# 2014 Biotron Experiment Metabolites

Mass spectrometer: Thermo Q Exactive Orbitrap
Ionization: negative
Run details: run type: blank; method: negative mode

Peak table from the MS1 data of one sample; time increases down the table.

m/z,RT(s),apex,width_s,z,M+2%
172.8675,7,6.1e4,5,-,-
162.8390,7,4.7e4,9,-,-
114.0025,7,3.9e4,24,-,-
118.9926,7,3.5e4,7,-,-
310.8569,7,2.8e4,11,-,-
124.0403,7,2.3e4,9,-,-
400.8561,7,2.2e4,7,-,-
199.9812,7,2.1e4,8,-,-
139.0400,7,1.8e4,4,-,-
151.0512,7,1.8e4,3,-,-
378.8451,7,1.7e4,8,-,-
149.0355,7,1.7e4,7,-,-
160.8417,8,5.5e4,8,-,-
153.0303,8,3.0e4,10,-,-
103.0398,8,2.6e4,11,-,-
136.0403,8,2.1e4,5,-,-
124.9992,8,1.8e4,13,-,-
78.9182,8,1.8e4,12,-,-
250.8836,8,1.7e4,4,-,-
130.9657,8,1.7e4,8,-,-
142.9466,8,3.0e4,37,-,-
384.8615,8,2.9e4,25,-,-
100.9722,8,2.4e4,8,-,-
117.0208,8,2.4e4,2,-,-
117.9876,8,2.0e4,7,-,-
164.8359,8,1.9e4,4,-,-
152.0351,8,1.9e4,5,-,-
226.9179,8,1.8e4,15,-,-
72.0084,8,1.6e4,3,-,-
123.9020,8,5.4e4,12,-,-
316.8744,8,4.1e4,14,-,-
164.9966,8,2.6e4,10,-,-
156.8950,8,1.8e4,7,-,-
72.9924,9,1.5e5,20,-,-
98.9751,9,7.2e4,5,-,-
93.0283,9,3.7e4,9,-,-
115.9908,9,5.7e4,10,-,-
103.0033,9,3.9e4,12,-,-
102.0194,9,3.5e4,11,-,-
139.0035,9,2.7e4,18,-,-
115.0034,9,2.2e4,13,-,-
137.9809,9,2.1e4,5,-,-
86.0243,9,1.6e4,9,-,-
232.9023,9,1.1e5,37,-,-
116.0351,9,2.7e4,12,-,-
142.0145,9,2.5e4,11,-,-
246.9365,9,2.2e4,21,-,-
153.0191,9,1.6e4,14,-,-
146.0095,9,1.5e4,3,-,-
99.0083,10,9.7e4,33,-,-
344.8795,10,4.1e4,37,-,-
94.9946,10,1.6e4,11,-,-
178.8838,10,4.2e4,36,-,-
386.8568,10,2.0e4,12,-,-
134.9909,10,1.6e4,7,-,-
101.9749,10,3.5e4,24,-,-
125.9003,10,2.2e4,6,-,-
171.0022,10,1.9e4,19,-,-
103.0146,11,9.7e4,25,-,-
322.8977,11,5.2e4,36,-,-
201.9322,11,3.2e4,34,-,-
153.9466,11,2.5e4,14,-,-
118.9655,11,1.7e4,2,-,-
112.9822,11,3.2e4,4,-,-
192.9914,11,2.5e4,22,-,-
113.0182,11,1.8e4,19,-,-
164.9916,11,1.5e4,9,-,-
186.0015,11,4.3e4,23,-,-
294.9147,11,2.2e4,8,-,-
166.9240,12,7.8e4,32,-,-
160.9178,12,2.6e4,18,-,-
128.0182,12,2.3e4,13,-,-
169.9452,12,2.5e4,36,-,-
366.8613,12,2.2e4,12,-,-
80.9162,12,1.9e4,13,-,-
178.8151,12,1.8e4,13,-,-
154.9282,12,7.4e4,35,-,-
112.9536,12,1.9e4,21,-,-
90.9802,12,1.5e4,11,-,-
129.0194,13,2.9e4,33,-,-
155.9437,13,2.6e4,7,-,-
284.8685,13,1.8e4,4,-,-
275.8524,13,1.6e4,5,-,-
222.9351,13,2.1e4,7,-,-
92.9744,14,3.3e4,55,-,-
188.9074,14,5.5e4,35,-,-
156.9252,14,2.8e4,34,-,-
176.9520,14,2.6e4,33,-,-
229.9917,14,1.7e4,6,-,-
146.9610,14,1.8e5,19,-,-
304.9138,14,9.3e4,32,-,-
302.8985,14,2.0e4,4,-,-
155.0348,14,1.8e4,6,-,-
98.0243,15,1.4e5,53,-,-
232.9142,15,8.5e4,33,-,-
173.9369,15,4.4e4,36,-,-
88.0116,15,1.5e4,4,-,-
134.9931,15,1.8e4,4,-,-
256.9368,15,1.7e4,14,-,-
139.9989,16,1.8e4,4,-,-
